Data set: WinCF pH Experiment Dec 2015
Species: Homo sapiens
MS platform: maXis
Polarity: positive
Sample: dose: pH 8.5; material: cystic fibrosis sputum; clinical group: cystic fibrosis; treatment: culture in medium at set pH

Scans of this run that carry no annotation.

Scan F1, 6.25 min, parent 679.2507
| m/z | rel. int. |
|---|---|
| 155.0706 | 48 |
| 337.1026 | 542 |
| 338.1070 | 94 |
| 338.2391 | 43 |
| 339.1041 | 68 |
| 339.2992 | 50 |
| 363.2570 | 47 |
| 364.2687 | 44 |
| 365.1332 | 999 |
| 365.1900 | 48 |
| 366.1356 | 289 |
| 367.1435 | 54 |
| 375.1274 | 53 |
| 437.1874 | 43 |

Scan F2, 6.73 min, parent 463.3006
| m/z | rel. int. |
|---|---|
| 123.0422 | 193 |
| 139.0386 | 164 |
| 152.1067 | 146 |
| 181.0773 | 151 |
| 184.0728 | 188 |
| 250.9236 | 154 |
| 293.0970 | 149 |
| 318.9360 | 149 |
| 331.2401 | 164 |
| 355.7665 | 151 |
| 365.0844 | 149 |
| 365.1451 | 227 |
| 391.3776 | 162 |
| 463.3017 | 999 |

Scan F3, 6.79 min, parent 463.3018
| m/z | rel. int. |
|---|---|
| 129.1018 | 149 |
| 129.1408 | 325 |
| 154.9394 | 153 |
| 184.0690 | 304 |
| 202.1335 | 162 |
| 240.0237 | 251 |
| 248.1229 | 151 |
| 279.2601 | 158 |
| 306.1935 | 149 |
| 310.3040 | 153 |
| 332.2181 | 169 |
| 345.2327 | 169 |
| 397.2598 | 165 |
| 463.3029 | 999 |

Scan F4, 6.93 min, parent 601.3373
| m/z | rel. int. |
|---|---|
| 97.1031 | 58 |
| 109.0309 | 60 |
| 109.1013 | 68 |
| 110.1055 | 50 |
| 155.0090 | 114 |
| 163.0761 | 85 |
| 258.2772 | 121 |
| 267.2687 | 111 |
| 283.2574 | 56 |
| 321.2303 | 59 |
| 335.0768 | 58 |
| 341.3032 | 999 |
| 342.3079 | 195 |
| 365.1340 | 125 |

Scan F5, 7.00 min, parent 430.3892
| m/z | rel. int. |
|---|---|
| 107.0853 | 120 |
| 109.1045 | 118 |
| 129.1402 | 111 |
| 131.0811 | 111 |
| 174.1443 | 116 |
| 253.1520 | 111 |
| 279.0243 | 128 |
| 311.2946 | 999 |
| 312.2921 | 320 |
| 325.3321 | 169 |
| 330.1921 | 123 |
| 337.2006 | 116 |
| 357.2458 | 108 |
| 414.3300 | 116 |

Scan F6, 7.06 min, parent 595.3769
| m/z | rel. int. |
|---|---|
| 133.0858 | 100 |
| 184.0728 | 392 |
| 301.1395 | 276 |
| 317.1142 | 128 |
| 317.2043 | 263 |
| 318.2088 | 192 |
| 318.2316 | 104 |
| 319.2216 | 132 |
| 321.2377 | 178 |
| 322.2402 | 116 |
| 324.2513 | 131 |
| 413.3145 | 112 |
| 421.9390 | 112 |
| 595.3801 | 999 |

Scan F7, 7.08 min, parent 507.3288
| m/z | rel. int. |
|---|---|
| 133.0845 | 72 |
| 155.0079 | 106 |
| 155.0633 | 89 |
| 156.0994 | 73 |
| 184.0630 | 124 |
| 230.1337 | 72 |
| 256.1400 | 87 |
| 274.2070 | 86 |
| 344.2049 | 76 |
| 351.2256 | 100 |
| 365.8066 | 94 |
| 461.2656 | 198 |
| 462.2597 | 93 |
| 507.3288 | 999 |

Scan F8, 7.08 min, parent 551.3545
| m/z | rel. int. |
|---|---|
| 107.9654 | 48 |
| 133.0662 | 48 |
| 141.0595 | 50 |
| 144.0643 | 55 |
| 157.0870 | 49 |
| 199.0898 | 50 |
| 238.0504 | 48 |
| 246.9811 | 49 |
| 270.3121 | 81 |
| 272.2501 | 74 |
| 277.2166 | 105 |
| 301.1383 | 89 |
| 358.1931 | 52 |
| 551.3551 | 999 |

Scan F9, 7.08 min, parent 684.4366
| m/z | rel. int. |
|---|---|
| 133.0879 | 167 |
| 155.0061 | 173 |
| 181.0908 | 170 |
| 204.7561 | 167 |
| 208.1408 | 184 |
| 301.1418 | 292 |
| 303.1364 | 176 |
| 364.2760 | 162 |
| 389.3159 | 170 |
| 404.2355 | 157 |
| 407.2427 | 151 |
| 428.2921 | 170 |
| 659.3895 | 170 |
| 684.4403 | 999 |

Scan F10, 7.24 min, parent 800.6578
| m/z | rel. int. |
|---|---|
| 48.9590 | 38 |
| 104.1071 | 60 |
| 169.0901 | 36 |
| 184.0726 | 999 |
| 185.0768 | 79 |
| 208.0346 | 35 |
| 264.2646 | 107 |
| 265.2789 | 34 |
| 356.3492 | 42 |
| 411.1876 | 40 |
| 602.5909 | 103 |
| 603.5825 | 39 |
| 620.5870 | 40 |
| 620.6218 | 77 |

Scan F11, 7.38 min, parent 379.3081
| m/z | rel. int. |
|---|---|
| 104.1092 | 105 |
| 126.0549 | 97 |
| 182.0801 | 154 |
| 184.0728 | 154 |
| 199.0534 | 93 |
| 205.0635 | 116 |
| 211.0620 | 95 |
| 213.0942 | 102 |
| 240.1345 | 95 |
| 264.2645 | 181 |
| 269.2014 | 93 |
| 321.2196 | 131 |
| 373.2290 | 106 |
| 379.3090 | 999 |

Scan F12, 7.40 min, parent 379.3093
| m/z | rel. int. |
|---|---|
| 104.1062 | 123 |
| 125.0019 | 119 |
| 146.9776 | 86 |
| 165.1096 | 87 |
| 184.0730 | 141 |
| 194.1005 | 84 |
| 199.1513 | 98 |
| 215.1767 | 99 |
| 265.2776 | 88 |
| 308.1719 | 102 |
| 312.1876 | 92 |
| 335.2535 | 91 |
| 337.1927 | 94 |
| 379.3070 | 999 |

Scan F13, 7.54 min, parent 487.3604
| m/z | rel. int. |
|---|---|
| 120.0835 | 94 |
| 129.0130 | 88 |
| 143.0686 | 101 |
| 165.1124 | 88 |
| 184.0685 | 150 |
| 185.0825 | 123 |
| 189.1613 | 106 |
| 206.1495 | 103 |
| 295.2794 | 89 |
| 296.2845 | 92 |
| 327.7689 | 92 |
| 368.1994 | 92 |
| 397.2595 | 91 |
| 487.3568 | 999 |

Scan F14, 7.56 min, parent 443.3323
| m/z | rel. int. |
|---|---|
| 107.0832 | 70 |
| 112.1140 | 68 |
| 133.0823 | 67 |
| 145.9818 | 67 |
| 158.9963 | 97 |
| 184.0712 | 108 |
| 185.1555 | 76 |
| 285.0836 | 65 |
| 323.2500 | 68 |
| 324.3339 | 64 |
| 346.2513 | 66 |
| 389.3121 | 68 |
| 430.8179 | 75 |
| 443.3344 | 999 |

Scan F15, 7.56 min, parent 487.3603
| m/z | rel. int. |
|---|---|
| 101.0590 | 104 |
| 112.0860 | 114 |
| 161.0609 | 109 |
| 184.0670 | 102 |
| 209.0797 | 110 |
| 228.1657 | 133 |
| 341.3894 | 110 |
| 369.2672 | 120 |
| 385.2357 | 127 |
| 391.7910 | 99 |
| 402.2716 | 97 |
| 436.2318 | 93 |
| 484.4131 | 125 |
| 487.3585 | 999 |

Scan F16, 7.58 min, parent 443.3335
| m/z | rel. int. |
|---|---|
| 104.1051 | 80 |
| 123.0865 | 94 |
| 130.0703 | 79 |
| 145.0971 | 84 |
| 181.0562 | 76 |
| 184.0717 | 175 |
| 185.1536 | 111 |
| 217.1645 | 97 |
| 226.1345 | 102 |
| 240.0206 | 79 |
| 339.2129 | 113 |
| 367.3706 | 89 |
| 398.0605 | 74 |
| 443.3333 | 999 |

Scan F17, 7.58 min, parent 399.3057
| m/z | rel. int. |
|---|---|
| 110.0628 | 128 |
| 121.1096 | 136 |
| 184.0722 | 318 |
| 240.0267 | 216 |
| 283.2540 | 182 |
| 302.2201 | 134 |
| 311.2903 | 158 |
| 313.2021 | 162 |
| 319.1903 | 130 |
| 335.1995 | 218 |
| 337.2101 | 306 |
| 359.1906 | 150 |
| 397.2875 | 150 |
| 399.3094 | 999 |

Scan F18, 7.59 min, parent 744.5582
| m/z | rel. int. |
|---|---|
| 125.0015 | 71 |
| 144.0787 | 65 |
| 184.0720 | 999 |
| 185.0774 | 92 |
| 204.0855 | 100 |
| 225.0864 | 88 |
| 306.2729 | 89 |
| 328.3705 | 65 |
| 337.2743 | 100 |
| 449.2316 | 70 |
| 558.5067 | 75 |
| 603.5364 | 388 |
| 603.5970 | 93 |
| 604.5310 | 263 |

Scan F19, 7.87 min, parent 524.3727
| m/z | rel. int. |
|---|---|
| 111.0795 | 108 |
| 133.0845 | 105 |
| 181.0800 | 106 |
| 237.2259 | 113 |
| 286.3091 | 210 |
| 300.2875 | 108 |
| 317.2413 | 106 |
| 337.2002 | 145 |
| 339.9802 | 117 |
| 372.2601 | 128 |
| 383.3541 | 561 |
| 384.3502 | 177 |
| 518.5854 | 119 |
| 522.5972 | 999 |

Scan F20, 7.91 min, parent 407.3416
| m/z | rel. int. |
|---|---|
| 125.0002 | 51 |
| 151.0740 | 26 |
| 168.0887 | 25 |
| 184.0725 | 172 |
| 185.0743 | 26 |
| 186.1360 | 25 |
| 187.1054 | 29 |
| 221.1419 | 29 |
| 264.2676 | 43 |
| 333.1389 | 29 |
| 336.1791 | 27 |
| 359.2361 | 25 |
| 361.3718 | 29 |
| 407.3400 | 999 |

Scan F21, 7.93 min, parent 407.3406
| m/z | rel. int. |
|---|---|
| 125.0029 | 43 |
| 125.0704 | 24 |
| 150.0373 | 28 |
| 154.9418 | 26 |
| 158.0177 | 27 |
| 175.1430 | 25 |
| 184.0710 | 199 |
| 195.0951 | 28 |
| 196.0971 | 26 |
| 222.0190 | 26 |
| 264.2690 | 62 |
| 313.1969 | 33 |
| 405.2678 | 36 |
| 407.3412 | 999 |

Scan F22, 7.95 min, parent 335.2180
| m/z | rel. int. |
|---|---|
| 109.1002 | 39 |
| 110.9769 | 39 |
| 118.0641 | 42 |
| 118.0792 | 40 |
| 136.0732 | 42 |
| 152.1073 | 69 |
| 173.8536 | 53 |
| 181.0881 | 38 |
| 195.0876 | 148 |
| 224.1263 | 999 |
| 225.1286 | 144 |
| 250.2377 | 43 |
| 278.2078 | 40 |
| 307.2147 | 45 |

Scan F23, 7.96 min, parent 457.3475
| m/z | rel. int. |
|---|---|
| 121.0240 | 83 |
| 137.1373 | 85 |
| 174.1456 | 109 |
| 189.0309 | 169 |
| 190.0426 | 84 |
| 312.1844 | 121 |
| 313.2058 | 114 |
| 339.3248 | 120 |
| 372.1721 | 87 |
| 382.3467 | 180 |
| 392.3342 | 79 |
| 437.3284 | 90 |
| 438.3337 | 216 |
| 457.3481 | 999 |

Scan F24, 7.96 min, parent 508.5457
| m/z | rel. int. |
|---|---|
| 148.9800 | 144 |
| 178.9890 | 117 |
| 181.1550 | 125 |
| 181.8942 | 131 |
| 184.0686 | 252 |
| 221.1904 | 201 |
| 256.2570 | 166 |
| 258.2761 | 115 |
| 370.7813 | 115 |
| 375.2387 | 125 |
| 388.2419 | 168 |
| 451.3320 | 119 |
| 494.4592 | 129 |
| 508.5442 | 999 |

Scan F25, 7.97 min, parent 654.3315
| m/z | rel. int. |
|---|---|
| 124.0874 | 272 |
| 184.0721 | 353 |
| 186.0806 | 191 |
| 264.2634 | 318 |
| 265.2713 | 219 |
| 267.1164 | 371 |
| 323.1864 | 295 |
| 337.2000 | 196 |
| 353.2690 | 247 |
| 401.2793 | 203 |
| 415.1676 | 189 |
| 581.2436 | 680 |
| 637.2998 | 999 |
| 638.3109 | 383 |

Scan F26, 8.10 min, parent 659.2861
| m/z | rel. int. |
|---|---|
| 121.1023 | 141 |
| 264.2704 | 157 |
| 267.2824 | 127 |
| 311.2682 | 152 |
| 323.1863 | 316 |
| 324.1872 | 124 |
| 391.3265 | 131 |
| 435.8371 | 136 |
| 471.2422 | 190 |
| 502.4778 | 159 |
| 502.5087 | 242 |
| 527.3014 | 180 |
| 583.2428 | 178 |
| 659.2869 | 999 |

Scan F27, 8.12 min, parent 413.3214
| m/z | rel. int. |
|---|---|
| 105.0747 | 93 |
| 106.0878 | 84 |
| 136.1311 | 91 |
| 137.1023 | 98 |
| 153.0552 | 404 |
| 164.0998 | 92 |
| 184.0744 | 93 |
| 195.0656 | 93 |
| 197.1060 | 109 |
| 237.0759 | 92 |
| 254.2819 | 117 |
| 319.2734 | 85 |
| 324.3802 | 84 |
| 413.3199 | 999 |

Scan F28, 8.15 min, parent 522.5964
| m/z | rel. int. |
|---|---|
| 107.0934 | 45 |
| 184.0675 | 50 |
| 200.1655 | 53 |
| 226.1313 | 47 |
| 264.2750 | 54 |
| 270.3150 | 47 |
| 280.2740 | 45 |
| 306.1341 | 44 |
| 309.2794 | 58 |
| 345.2863 | 49 |
| 383.3478 | 119 |
| 401.3270 | 50 |
| 441.2281 | 51 |
| 522.5980 | 999 |

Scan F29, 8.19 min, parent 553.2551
| m/z | rel. int. |
|---|---|
| 166.0896 | 59 |
| 251.1695 | 77 |
| 257.0732 | 58 |
| 258.2762 | 75 |
| 286.3095 | 69 |
| 289.1898 | 71 |
| 297.1304 | 58 |
| 314.2321 | 78 |
| 381.3983 | 66 |
| 389.3395 | 69 |
| 419.1770 | 96 |
| 420.1754 | 60 |
| 551.4398 | 82 |
| 553.2557 | 999 |

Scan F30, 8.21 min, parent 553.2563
| m/z | rel. int. |
|---|---|
| 119.0850 | 72 |
| 126.0505 | 54 |
| 129.1379 | 67 |
| 239.2338 | 61 |
| 254.1968 | 58 |
| 270.2690 | 76 |
| 286.3097 | 98 |
| 290.1609 | 59 |
| 409.3621 | 55 |
| 419.1772 | 107 |
| 432.1725 | 60 |
| 533.3278 | 68 |
| 551.4346 | 65 |
| 553.2545 | 999 |

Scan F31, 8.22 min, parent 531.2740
| m/z | rel. int. |
|---|---|
| 105.0708 | 126 |
| 107.0874 | 101 |
| 115.0554 | 113 |
| 117.0684 | 120 |
| 119.0857 | 999 |
| 120.0905 | 322 |
| 193.1990 | 118 |
| 207.0639 | 98 |
| 219.0905 | 116 |
| 262.1306 | 103 |
| 294.2523 | 100 |
| 334.1376 | 95 |
| 376.2640 | 106 |
| 529.4357 | 116 |

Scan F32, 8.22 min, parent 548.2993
| m/z | rel. int. |
|---|---|
| 93.0721 | 49 |
| 111.0452 | 49 |
| 119.0854 | 999 |
| 120.0910 | 147 |
| 133.0668 | 198 |
| 135.0788 | 72 |
| 140.0674 | 46 |
| 145.1031 | 51 |
| 184.0727 | 113 |
| 263.1277 | 227 |
| 378.3622 | 52 |
| 438.2396 | 58 |
| 488.3080 | 58 |
| 546.3563 | 77 |

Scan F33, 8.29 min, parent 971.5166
| m/z | rel. int. |
|---|---|
| 163.0602 | 83 |
| 331.2697 | 100 |
| 333.2786 | 111 |
| 335.1211 | 103 |
| 335.2180 | 999 |
| 336.2216 | 204 |
| 337.0996 | 187 |
| 582.2651 | 88 |
| 630.6187 | 258 |
| 637.3040 | 345 |
| 638.3046 | 157 |
| 639.3174 | 100 |
| 659.2878 | 425 |
| 660.2816 | 159 |

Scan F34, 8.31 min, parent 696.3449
| m/z | rel. int. |
|---|---|
| 98.0583 | 47 |
| 184.0735 | 76 |
| 335.2133 | 44 |
| 337.2718 | 46 |
| 525.1719 | 56 |
| 526.1744 | 51 |
| 581.2451 | 364 |
| 582.2452 | 67 |
| 637.3057 | 419 |
| 638.3104 | 150 |
| 639.3043 | 61 |
| 659.2880 | 999 |
| 660.2916 | 76 |
| 677.2941 | 51 |

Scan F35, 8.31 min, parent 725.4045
| m/z | rel. int. |
|---|---|
| 124.9993 | 148 |
| 147.1201 | 132 |
| 184.0732 | 999 |
| 185.0741 | 432 |
| 186.0783 | 409 |
| 263.1777 | 162 |
| 339.2847 | 167 |
| 365.2974 | 128 |
| 521.5010 | 130 |
| 542.4884 | 155 |
| 581.2349 | 180 |
| 638.3011 | 128 |
| 659.2849 | 421 |
| 660.3603 | 133 |

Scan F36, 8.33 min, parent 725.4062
| m/z | rel. int. |
|---|---|
| 104.1085 | 150 |
| 146.9843 | 208 |
| 164.0047 | 150 |
| 184.0723 | 999 |
| 185.0744 | 259 |
| 186.0764 | 256 |
| 337.2820 | 254 |
| 338.2776 | 219 |
| 339.2841 | 157 |
| 367.2798 | 305 |
| 381.3036 | 164 |
| 504.3663 | 141 |
| 587.5464 | 157 |
| 659.3200 | 203 |

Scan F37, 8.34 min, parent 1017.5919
| m/z | rel. int. |
|---|---|
| 127.1151 | 153 |
| 366.1454 | 137 |
| 377.2618 | 161 |
| 378.2957 | 176 |
| 381.2979 | 194 |
| 382.3088 | 180 |
| 489.3366 | 125 |
| 509.5592 | 131 |
| 522.6048 | 135 |
| 629.4072 | 127 |
| 659.2858 | 999 |
| 660.2921 | 531 |
| 661.2825 | 153 |
| 727.5593 | 141 |

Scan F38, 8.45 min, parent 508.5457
| m/z | rel. int. |
|---|---|
| 147.1152 | 53 |
| 174.1211 | 53 |
| 214.1721 | 49 |
| 242.1594 | 54 |
| 253.1487 | 52 |
| 266.1395 | 129 |
| 293.2054 | 70 |
| 314.1263 | 58 |
| 369.3320 | 63 |
| 389.3786 | 49 |
| 466.2901 | 60 |
| 505.3440 | 88 |
| 506.4663 | 52 |
| 508.5455 | 999 |

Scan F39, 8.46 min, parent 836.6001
| m/z | rel. int. |
|---|---|
| 184.0726 | 999 |
| 185.0766 | 70 |
| 186.0749 | 135 |
| 187.0836 | 80 |
| 204.0840 | 74 |
| 227.2088 | 74 |
| 272.1863 | 75 |
| 289.1390 | 73 |
| 308.2071 | 73 |
| 430.3022 | 79 |
| 577.5231 | 110 |
| 678.4862 | 71 |
| 833.4968 | 74 |
| 834.6268 | 87 |

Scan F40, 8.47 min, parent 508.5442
| m/z | rel. int. |
|---|---|
| 130.1109 | 71 |
| 146.0585 | 47 |
| 155.0143 | 71 |
| 184.0757 | 112 |
| 199.1429 | 50 |
| 202.1216 | 59 |
| 238.1636 | 47 |
| 244.1617 | 49 |
| 245.1629 | 62 |
| 248.1258 | 165 |
| 266.1330 | 95 |
| 285.2968 | 62 |
| 493.5663 | 47 |
| 508.5442 | 999 |

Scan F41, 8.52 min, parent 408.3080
| m/z | rel. int. |
|---|---|
| 122.0546 | 323 |
| 136.0719 | 314 |
| 148.1102 | 165 |
| 149.0951 | 163 |
| 150.0892 | 379 |
| 151.0950 | 154 |
| 164.1031 | 244 |
| 178.1200 | 303 |
| 184.0725 | 525 |
| 206.1497 | 228 |
| 207.1543 | 165 |
| 221.1738 | 222 |
| 250.1742 | 999 |
| 264.2651 | 215 |

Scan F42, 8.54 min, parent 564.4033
| m/z | rel. int. |
|---|---|
| 103.0409 | 164 |
| 149.0243 | 210 |
| 197.0789 | 165 |
| 286.3175 | 222 |
| 287.2154 | 134 |
| 309.2784 | 206 |
| 349.3486 | 306 |
| 350.3460 | 154 |
| 392.3815 | 191 |
| 423.3815 | 999 |
| 425.4048 | 164 |
| 503.3356 | 146 |
| 505.3836 | 164 |
| 506.3857 | 150 |

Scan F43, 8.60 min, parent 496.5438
| m/z | rel. int. |
|---|---|
| 109.0983 | 158 |
| 115.1300 | 135 |
| 184.0725 | 204 |
| 240.2661 | 296 |
| 241.2145 | 125 |
| 242.1101 | 161 |
| 243.2157 | 138 |
| 254.2474 | 127 |
| 254.2860 | 221 |
| 282.3128 | 323 |
| 422.4011 | 136 |
| 430.3437 | 135 |
| 494.5653 | 175 |
| 496.5448 | 999 |

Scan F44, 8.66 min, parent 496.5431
| m/z | rel. int. |
|---|---|
| 129.0611 | 103 |
| 188.9427 | 106 |
| 195.1435 | 100 |
| 197.0782 | 106 |
| 215.1012 | 98 |
| 241.2046 | 100 |
| 254.2807 | 115 |
| 259.2771 | 97 |
| 272.2979 | 98 |
| 361.3416 | 106 |
| 432.3553 | 115 |
| 478.5307 | 121 |
| 494.5645 | 264 |
| 496.5443 | 999 |

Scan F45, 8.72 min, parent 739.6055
| m/z | rel. int. |
|---|---|
| 164.0047 | 23 |
| 184.0730 | 200 |
| 185.0763 | 51 |
| 286.3102 | 27 |
| 313.2661 | 30 |
| 379.2785 | 22 |
| 381.2964 | 999 |
| 382.2990 | 244 |
| 383.2989 | 51 |
| 599.5014 | 50 |
| 682.4687 | 42 |
| 683.4628 | 26 |
| 683.5129 | 20 |

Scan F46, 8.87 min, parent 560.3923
| m/z | rel. int. |
|---|---|
| 151.0751 | 215 |
| 179.0702 | 250 |
| 181.0889 | 292 |
| 197.0799 | 410 |
| 205.1909 | 179 |
| 237.1360 | 213 |
| 388.2419 | 186 |
| 443.3054 | 199 |
| 448.2587 | 195 |
| 449.2773 | 195 |
| 500.3615 | 217 |
| 503.3347 | 540 |
| 558.3707 | 472 |
| 560.3927 | 999 |

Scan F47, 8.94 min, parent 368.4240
| m/z | rel. int. |
|---|---|
| 109.1004 | 102 |
| 121.1040 | 117 |
| 136.0686 | 104 |
| 137.0955 | 108 |
| 159.1127 | 141 |
| 163.1388 | 102 |
| 182.1277 | 113 |
| 184.0742 | 274 |
| 185.0799 | 90 |
| 241.1924 | 104 |
| 322.2003 | 100 |
| 324.3246 | 138 |
| 366.2780 | 92 |
| 368.4231 | 999 |

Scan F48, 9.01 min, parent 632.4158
| m/z | rel. int. |
|---|---|
| 111.1123 | 166 |
| 124.0866 | 204 |
| 125.0703 | 156 |
| 179.0874 | 154 |
| 211.1059 | 154 |
| 233.0762 | 149 |
| 264.2686 | 219 |
| 266.1411 | 235 |
| 308.1443 | 166 |
| 329.2101 | 154 |
| 333.2150 | 168 |
| 355.0659 | 271 |
| 575.4268 | 166 |
| 632.4153 | 999 |

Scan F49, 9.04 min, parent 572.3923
| m/z | rel. int. |
|---|---|
| 165.0945 | 164 |
| 177.1073 | 125 |
| 202.1209 | 187 |
| 220.1286 | 132 |
| 248.1302 | 237 |
| 254.2505 | 147 |
| 266.1347 | 339 |
| 312.2497 | 176 |
| 312.3192 | 159 |
| 317.1656 | 184 |
| 460.2583 | 159 |
| 461.2921 | 144 |
| 512.3643 | 165 |
| 572.3926 | 999 |

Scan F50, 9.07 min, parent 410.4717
| m/z | rel. int. |
|---|---|
| 104.1071 | 262 |
| 107.0488 | 128 |
| 123.1195 | 119 |
| 184.0757 | 136 |
| 185.1907 | 133 |
| 189.0153 | 200 |
| 200.1572 | 122 |
| 213.2423 | 115 |
| 271.3147 | 106 |
| 301.1375 | 108 |
| 302.1475 | 152 |
| 341.2536 | 106 |
| 350.1537 | 124 |
| 410.4698 | 999 |

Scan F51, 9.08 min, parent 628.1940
| m/z | rel. int. |
|---|---|
| 121.1010 | 228 |
| 223.0616 | 276 |
| 248.1309 | 148 |
| 266.1357 | 373 |
| 267.1465 | 197 |
| 281.0559 | 215 |
| 285.0049 | 135 |
| 297.0795 | 156 |
| 299.0654 | 208 |
| 342.3087 | 171 |
| 355.0677 | 999 |
| 356.0716 | 224 |
| 357.0642 | 144 |
| 371.1077 | 192 |

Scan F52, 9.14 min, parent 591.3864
| m/z | rel. int. |
|---|---|
| 109.1014 | 123 |
| 173.1021 | 117 |
| 217.1262 | 119 |
| 323.1569 | 123 |
| 373.3694 | 139 |
| 471.3422 | 182 |
| 473.4013 | 148 |
| 479.2635 | 267 |
| 480.2611 | 157 |
| 532.3719 | 179 |
| 533.4211 | 283 |
| 585.4706 | 124 |
| 589.4553 | 148 |
| 591.3889 | 999 |

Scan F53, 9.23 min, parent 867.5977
| m/z | rel. int. |
|---|---|
| 184.0731 | 59 |
| 327.2007 | 63 |
| 351.2593 | 64 |
| 411.4754 | 85 |
| 413.2607 | 147 |
| 472.3539 | 64 |
| 474.2931 | 63 |
| 474.3534 | 100 |
| 475.3500 | 65 |
| 477.3175 | 999 |
| 478.3152 | 204 |
| 479.3346 | 79 |
| 486.3592 | 67 |
| 496.3019 | 102 |

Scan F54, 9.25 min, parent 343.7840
| m/z | rel. int. |
|---|---|
| 121.1029 | 103 |
| 124.9937 | 124 |
| 163.0701 | 107 |
| 184.0731 | 999 |
| 206.2037 | 105 |
| 221.1046 | 105 |
| 240.2468 | 136 |
| 255.2881 | 124 |
| 264.2689 | 575 |
| 265.2657 | 175 |
| 285.2849 | 130 |
| 307.1749 | 107 |
| 341.2093 | 101 |
| 341.2424 | 109 |

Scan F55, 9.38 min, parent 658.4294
| m/z | rel. int. |
|---|---|
| 121.1010 | 121 |
| 246.1492 | 216 |
| 253.2693 | 100 |
| 279.1641 | 115 |
| 292.1545 | 173 |
| 294.1571 | 123 |
| 311.1670 | 171 |
| 486.2725 | 113 |
| 487.2900 | 150 |
| 546.3062 | 130 |
| 598.4204 | 123 |
| 599.4210 | 103 |
| 656.4781 | 99 |
| 658.4318 | 999 |

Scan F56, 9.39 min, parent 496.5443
| m/z | rel. int. |
|---|---|
| 109.1046 | 87 |
| 244.2649 | 185 |
| 254.2471 | 289 |
| 254.2865 | 107 |
| 255.2500 | 113 |
| 268.2964 | 71 |
| 272.2600 | 93 |
| 272.2962 | 121 |
| 282.3167 | 77 |
| 397.3435 | 89 |
| 453.3344 | 64 |
| 494.3536 | 96 |
| 494.5583 | 141 |
| 496.5454 | 999 |

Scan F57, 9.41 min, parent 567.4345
| m/z | rel. int. |
|---|---|
| 173.0152 | 104 |
| 184.0674 | 112 |
| 202.1196 | 220 |
| 220.1352 | 187 |
| 230.1163 | 161 |
| 248.1283 | 999 |
| 249.1295 | 161 |
| 266.1375 | 389 |
| 267.1401 | 108 |
| 394.4040 | 105 |
| 395.4066 | 108 |
| 425.3988 | 761 |
| 426.4013 | 333 |
| 565.4072 | 104 |

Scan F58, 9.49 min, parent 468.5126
| m/z | rel. int. |
|---|---|
| 121.0658 | 165 |
| 203.0361 | 165 |
| 206.1524 | 174 |
| 226.2464 | 232 |
| 230.2544 | 220 |
| 240.2653 | 191 |
| 254.2423 | 194 |
| 254.2789 | 356 |
| 322.3445 | 380 |
| 326.3045 | 232 |
| 386.1806 | 300 |
| 406.4410 | 184 |
| 466.5225 | 162 |
| 468.5160 | 999 |

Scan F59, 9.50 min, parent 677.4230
| m/z | rel. int. |
|---|---|
| 125.0838 | 166 |
| 167.0519 | 162 |
| 184.0723 | 295 |
| 264.2666 | 232 |
| 286.3026 | 188 |
| 338.3370 | 190 |
| 340.3602 | 223 |
| 617.3961 | 173 |
| 618.4100 | 157 |
| 674.4506 | 166 |
| 674.6180 | 275 |
| 675.4673 | 216 |
| 675.6000 | 280 |
| 677.4274 | 999 |

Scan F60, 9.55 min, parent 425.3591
| m/z | rel. int. |
|---|---|
| 94.0879 | 113 |
| 101.0613 | 155 |
| 109.1026 | 122 |
| 137.1400 | 142 |
| 153.1337 | 124 |
| 212.1295 | 107 |
| 214.2555 | 116 |
| 219.1410 | 113 |
| 245.2292 | 116 |
| 260.1780 | 144 |
| 303.1026 | 135 |
| 345.3797 | 113 |
| 423.2596 | 111 |
| 425.3612 | 999 |

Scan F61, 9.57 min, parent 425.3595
| m/z | rel. int. |
|---|---|
| 118.0599 | 74 |
| 123.0418 | 60 |
| 124.0389 | 63 |
| 125.0594 | 51 |
| 149.0239 | 58 |
| 185.0908 | 51 |
| 185.1336 | 51 |
| 193.1577 | 51 |
| 231.2119 | 56 |
| 293.2780 | 51 |
| 311.2990 | 55 |
| 333.3063 | 55 |
| 410.4267 | 53 |
| 425.3593 | 999 |

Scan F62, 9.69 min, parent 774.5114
| m/z | rel. int. |
|---|---|
| 184.0720 | 999 |
| 184.1034 | 45 |
| 185.0753 | 43 |
| 295.1118 | 57 |
| 296.1136 | 38 |
| 334.1619 | 44 |
| 371.1027 | 48 |
| 438.5033 | 82 |
| 496.3549 | 36 |
| 712.5308 | 34 |
| 714.4890 | 41 |
| 756.5607 | 38 |
| 772.4899 | 115 |
| 774.5121 | 279 |

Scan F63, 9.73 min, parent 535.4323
| m/z | rel. int. |
|---|---|
| 149.0225 | 124 |
| 282.2774 | 275 |
| 413.3921 | 105 |
| 415.3501 | 117 |
| 473.3564 | 396 |
| 473.3857 | 241 |
| 475.4079 | 985 |
| 476.3702 | 110 |
| 476.4185 | 207 |
| 477.4188 | 185 |
| 492.5449 | 164 |
| 533.2059 | 117 |
| 533.3846 | 243 |
| 535.4309 | 999 |

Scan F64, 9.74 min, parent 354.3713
| m/z | rel. int. |
|---|---|
| 116.1079 | 83 |
| 124.9984 | 256 |
| 130.1219 | 121 |
| 167.0699 | 90 |
| 173.1678 | 76 |
| 184.0733 | 543 |
| 185.0706 | 201 |
| 187.0757 | 73 |
| 264.2691 | 446 |
| 265.2696 | 255 |
| 284.2946 | 458 |
| 285.2909 | 120 |
| 352.2775 | 78 |
| 354.3710 | 999 |

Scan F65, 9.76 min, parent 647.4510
| m/z | rel. int. |
|---|---|
| 149.0231 | 123 |
| 149.1307 | 84 |
| 252.2678 | 83 |
| 264.2680 | 551 |
| 285.2359 | 118 |
| 394.3808 | 83 |
| 587.4258 | 83 |
| 588.4180 | 129 |
| 589.4811 | 157 |
| 644.5938 | 230 |
| 645.4163 | 87 |
| 645.4825 | 93 |
| 645.6011 | 100 |
| 647.4479 | 999 |

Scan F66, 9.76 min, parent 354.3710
| m/z | rel. int. |
|---|---|
| 124.9999 | 449 |
| 128.1054 | 152 |
| 131.1244 | 160 |
| 184.0720 | 622 |
| 185.0764 | 223 |
| 202.1591 | 132 |
| 203.1014 | 142 |
| 214.1009 | 138 |
| 256.2598 | 132 |
| 264.2650 | 999 |
| 284.2907 | 543 |
| 285.2966 | 215 |
| 295.1499 | 140 |
| 354.3705 | 538 |

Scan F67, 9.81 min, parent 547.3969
| m/z | rel. int. |
|---|---|
| 205.2176 | 95 |
| 267.1529 | 107 |
| 282.2790 | 999 |
| 282.3317 | 112 |
| 283.2756 | 148 |
| 363.1707 | 181 |
| 485.3658 | 102 |
| 487.3720 | 191 |
| 489.3911 | 291 |
| 490.3921 | 117 |
| 508.5509 | 159 |
| 509.5396 | 117 |
| 545.4120 | 113 |
| 547.3970 | 491 |

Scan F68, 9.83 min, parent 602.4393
| m/z | rel. int. |
|---|---|
| 177.0875 | 57 |
| 207.0643 | 151 |
| 225.0730 | 333 |
| 226.0789 | 133 |
| 243.0810 | 110 |
| 255.0875 | 58 |
| 281.1350 | 177 |
| 433.2573 | 60 |
| 488.3003 | 59 |
| 490.3140 | 83 |
| 493.2731 | 69 |
| 545.3797 | 68 |
| 600.4214 | 160 |
| 602.4385 | 999 |

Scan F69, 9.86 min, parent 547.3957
| m/z | rel. int. |
|---|---|
| 267.1523 | 349 |
| 282.2780 | 999 |
| 283.2766 | 443 |
| 284.2584 | 227 |
| 297.3020 | 169 |
| 469.6794 | 178 |
| 487.3775 | 954 |
| 488.3774 | 481 |
| 489.3903 | 785 |
| 489.4290 | 189 |
| 490.3896 | 171 |
| 508.5432 | 182 |
| 545.4078 | 182 |
| 547.4033 | 389 |

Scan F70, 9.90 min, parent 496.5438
| m/z | rel. int. |
|---|---|
| 137.0566 | 127 |
| 181.0486 | 457 |
| 254.2806 | 143 |
| 255.1267 | 110 |
| 255.2812 | 118 |
| 268.2993 | 165 |
| 272.2154 | 111 |
| 272.2938 | 127 |
| 282.3146 | 111 |
| 396.3891 | 113 |
| 454.3296 | 124 |
| 478.5333 | 318 |
| 494.5645 | 498 |
| 496.5457 | 999 |

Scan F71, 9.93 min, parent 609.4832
| m/z | rel. int. |
|---|---|
| 121.0666 | 210 |
| 174.1305 | 254 |
| 202.1228 | 169 |
| 204.1372 | 699 |
| 205.1409 | 187 |
| 248.1253 | 162 |
| 250.1448 | 126 |
| 255.2345 | 162 |
| 276.1224 | 999 |
| 277.1245 | 217 |
| 425.4003 | 176 |
| 606.3980 | 115 |
| 607.4089 | 126 |
| 607.4553 | 140 |

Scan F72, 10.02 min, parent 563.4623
| m/z | rel. int. |
|---|---|
| 97.1080 | 186 |
| 254.2533 | 238 |
| 281.2916 | 233 |
| 296.2900 | 275 |
| 443.3864 | 275 |
| 501.4016 | 437 |
| 502.4419 | 194 |
| 502.7654 | 196 |
| 503.4434 | 573 |
| 504.4355 | 473 |
| 560.4472 | 228 |
| 560.4802 | 269 |
| 561.4134 | 905 |
| 563.4621 | 999 |

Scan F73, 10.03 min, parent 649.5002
| m/z | rel. int. |
|---|---|
| 264.2664 | 522 |
| 282.2791 | 116 |
| 370.3691 | 83 |
| 378.2286 | 140 |
| 527.4014 | 140 |
| 587.4299 | 369 |
| 588.4376 | 88 |
| 589.4759 | 193 |
| 590.4792 | 188 |
| 646.4599 | 112 |
| 646.6251 | 139 |
| 647.4542 | 600 |
| 647.5564 | 128 |
| 649.5027 | 999 |

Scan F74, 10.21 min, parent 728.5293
| m/z | rel. int. |
|---|---|
| 184.0739 | 420 |
| 189.0878 | 229 |
| 239.0877 | 181 |
| 279.0850 | 695 |
| 280.0879 | 172 |
| 294.1289 | 228 |
| 297.0947 | 709 |
| 335.1487 | 255 |
| 353.1579 | 999 |
| 409.2242 | 215 |
| 477.3083 | 179 |
| 512.3526 | 185 |
| 666.4794 | 310 |
| 725.5583 | 179 |

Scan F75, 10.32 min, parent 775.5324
| m/z | rel. int. |
|---|---|
| 124.1210 | 121 |
| 151.1022 | 144 |
| 184.0719 | 625 |
| 299.3109 | 117 |
| 339.2888 | 140 |
| 424.3733 | 128 |
| 578.5281 | 119 |
| 633.6016 | 195 |
| 717.5093 | 128 |
| 760.6086 | 123 |
| 773.5124 | 221 |
| 773.5804 | 181 |
| 773.6409 | 125 |
| 775.5321 | 999 |

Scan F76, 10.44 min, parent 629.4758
| m/z | rel. int. |
|---|---|
| 95.0911 | 127 |
| 111.1237 | 98 |
| 283.2594 | 111 |
| 294.3480 | 93 |
| 305.2431 | 138 |
| 311.2899 | 94 |
| 317.2081 | 235 |
| 351.2523 | 131 |
| 373.2408 | 223 |
| 399.2040 | 90 |
| 626.6396 | 97 |
| 627.2343 | 106 |
| 627.5423 | 197 |
| 629.4741 | 999 |

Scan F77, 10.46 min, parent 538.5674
| m/z | rel. int. |
|---|---|
| 94.0627 | 63 |
| 254.2827 | 77 |
| 262.2539 | 149 |
| 264.2697 | 238 |
| 270.3107 | 93 |
| 280.2646 | 68 |
| 286.3071 | 157 |
| 462.4056 | 71 |
| 480.5467 | 77 |
| 518.5261 | 65 |
| 535.4876 | 77 |
| 536.4372 | 112 |
| 536.4874 | 102 |
| 536.6123 | 999 |

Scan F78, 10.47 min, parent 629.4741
| m/z | rel. int. |
|---|---|
| 117.0900 | 90 |
| 149.0861 | 87 |
| 153.1114 | 87 |
| 154.0574 | 90 |
| 178.1605 | 93 |
| 258.1679 | 90 |
| 317.2093 | 167 |
| 360.2320 | 89 |
| 373.2305 | 145 |
| 395.3725 | 91 |
| 572.5474 | 104 |
| 627.3198 | 90 |
| 627.4436 | 155 |
| 629.4761 | 999 |

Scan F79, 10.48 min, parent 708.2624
| m/z | rel. int. |
|---|---|
| 184.0710 | 227 |
| 230.1338 | 87 |
| 259.2366 | 93 |
| 466.5540 | 98 |
| 644.5031 | 80 |
| 645.5482 | 71 |
| 651.2056 | 70 |
| 667.2351 | 999 |
| 668.2371 | 340 |
| 669.2342 | 257 |
| 670.2346 | 135 |
| 704.5110 | 70 |
| 705.5708 | 161 |
| 706.5384 | 528 |

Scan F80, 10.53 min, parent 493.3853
| m/z | rel. int. |
|---|---|
| 135.1150 | 119 |
| 195.0020 | 135 |
| 269.1369 | 276 |
| 273.0399 | 116 |
| 381.2599 | 999 |
| 382.2593 | 372 |
| 382.3074 | 122 |
| 396.4124 | 129 |
| 422.4033 | 185 |
| 433.2834 | 149 |
| 490.3836 | 121 |
| 491.4490 | 175 |
| 491.5315 | 142 |
| 493.3871 | 847 |

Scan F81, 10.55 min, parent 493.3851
| m/z | rel. int. |
|---|---|
| 242.2813 | 289 |
| 256.2583 | 260 |
| 268.2982 | 141 |
| 269.1359 | 193 |
| 270.1308 | 174 |
| 270.3114 | 141 |
| 282.3158 | 172 |
| 284.2956 | 147 |
| 381.2597 | 999 |
| 382.2617 | 264 |
| 478.5744 | 166 |
| 491.2966 | 268 |
| 491.4076 | 235 |
| 493.3854 | 682 |

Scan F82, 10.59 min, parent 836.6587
| m/z | rel. int. |
|---|---|
| 194.0541 | 117 |
| 200.1182 | 127 |
| 295.1230 | 121 |
| 313.0956 | 116 |
| 346.1624 | 253 |
| 406.1848 | 175 |
| 406.2295 | 160 |
| 466.5314 | 214 |
| 467.5488 | 192 |
| 780.5457 | 164 |
| 832.6605 | 214 |
| 833.5577 | 147 |
| 834.6078 | 162 |
| 836.6611 | 999 |

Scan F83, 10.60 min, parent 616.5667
| m/z | rel. int. |
|---|---|
| 307.3108 | 174 |
| 308.2916 | 628 |
| 311.2920 | 150 |
| 325.3212 | 465 |
| 335.3377 | 298 |
| 336.3269 | 335 |
| 337.3314 | 148 |
| 353.3514 | 413 |
| 557.4550 | 222 |
| 558.4802 | 165 |
| 613.5645 | 645 |
| 614.4044 | 135 |
| 614.5616 | 478 |
| 616.5634 | 999 |

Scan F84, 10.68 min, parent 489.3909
| m/z | rel. int. |
|---|---|
| 121.0991 | 619 |
| 202.0777 | 629 |
| 230.2009 | 559 |
| 242.2815 | 549 |
| 250.2135 | 590 |
| 254.2457 | 890 |
| 268.2660 | 639 |
| 292.1190 | 559 |
| 296.3301 | 679 |
| 429.3682 | 559 |
| 451.2324 | 679 |
| 487.3609 | 899 |
| 487.3883 | 569 |
| 489.3941 | 999 |

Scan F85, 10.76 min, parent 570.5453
| m/z | rel. int. |
|---|---|
| 109.0666 | 56 |
| 122.0821 | 72 |
| 123.1180 | 108 |
| 124.0876 | 63 |
| 127.1488 | 37 |
| 153.0586 | 37 |
| 181.0485 | 226 |
| 182.0537 | 79 |
| 199.0545 | 68 |
| 283.2610 | 118 |
| 311.2929 | 999 |
| 312.2979 | 360 |
| 463.2910 | 47 |
| 570.5443 | 157 |

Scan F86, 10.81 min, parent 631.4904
| m/z | rel. int. |
|---|---|
| 193.0472 | 36 |
| 239.7560 | 51 |
| 252.2768 | 35 |
| 319.2228 | 283 |
| 320.2271 | 93 |
| 321.2426 | 55 |
| 375.2494 | 61 |
| 522.3824 | 33 |
| 569.5201 | 36 |
| 572.4681 | 58 |
| 628.5652 | 51 |
| 629.4680 | 51 |
| 629.5431 | 46 |
| 631.4910 | 999 |

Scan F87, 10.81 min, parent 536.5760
| m/z | rel. int. |
|---|---|
| 96.0881 | 60 |
| 98.9204 | 59 |
| 142.0483 | 66 |
| 149.1355 | 59 |
| 240.2333 | 61 |
| 264.2661 | 285 |
| 265.2733 | 91 |
| 271.3150 | 63 |
| 282.2780 | 153 |
| 336.3584 | 101 |
| 382.3648 | 66 |
| 493.4278 | 68 |
| 534.3802 | 64 |
| 536.5753 | 999 |

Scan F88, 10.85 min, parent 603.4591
| m/z | rel. int. |
|---|---|
| 147.0455 | 107 |
| 153.1607 | 105 |
| 257.2202 | 155 |
| 483.4096 | 134 |
| 484.4079 | 128 |
| 485.4326 | 111 |
| 486.4303 | 182 |
| 543.4401 | 419 |
| 544.4462 | 174 |
| 545.4509 | 239 |
| 546.4539 | 191 |
| 601.3967 | 107 |
| 601.5004 | 191 |
| 603.4626 | 999 |

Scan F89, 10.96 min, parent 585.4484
| m/z | rel. int. |
|---|---|
| 109.1023 | 192 |
| 123.1184 | 145 |
| 197.0841 | 91 |
| 297.2781 | 92 |
| 298.3080 | 168 |
| 311.2941 | 120 |
| 363.1808 | 135 |
| 529.4213 | 200 |
| 529.4630 | 150 |
| 582.5828 | 235 |
| 583.4650 | 98 |
| 583.5880 | 197 |
| 583.6694 | 108 |
| 585.4501 | 999 |

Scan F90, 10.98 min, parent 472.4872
| m/z | rel. int. |
|---|---|
| 125.0974 | 85 |
| 150.1425 | 96 |
| 161.0955 | 80 |
| 209.1090 | 96 |
| 265.1491 | 100 |
| 289.0993 | 88 |
| 301.2332 | 75 |
| 358.3447 | 100 |
| 417.2901 | 72 |
| 429.3926 | 81 |
| 444.7692 | 87 |
| 469.5450 | 85 |
| 470.3220 | 77 |
| 472.4883 | 999 |

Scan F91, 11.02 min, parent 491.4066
| m/z | rel. int. |
|---|---|
| 123.1374 | 496 |
| 165.1230 | 557 |
| 185.1153 | 458 |
| 226.2518 | 541 |
| 242.2833 | 923 |
| 243.2791 | 480 |
| 254.2475 | 999 |
| 268.3008 | 854 |
| 270.3169 | 458 |
| 282.3196 | 770 |
| 284.2591 | 503 |
| 429.3676 | 503 |
| 489.3367 | 694 |
| 491.4031 | 923 |
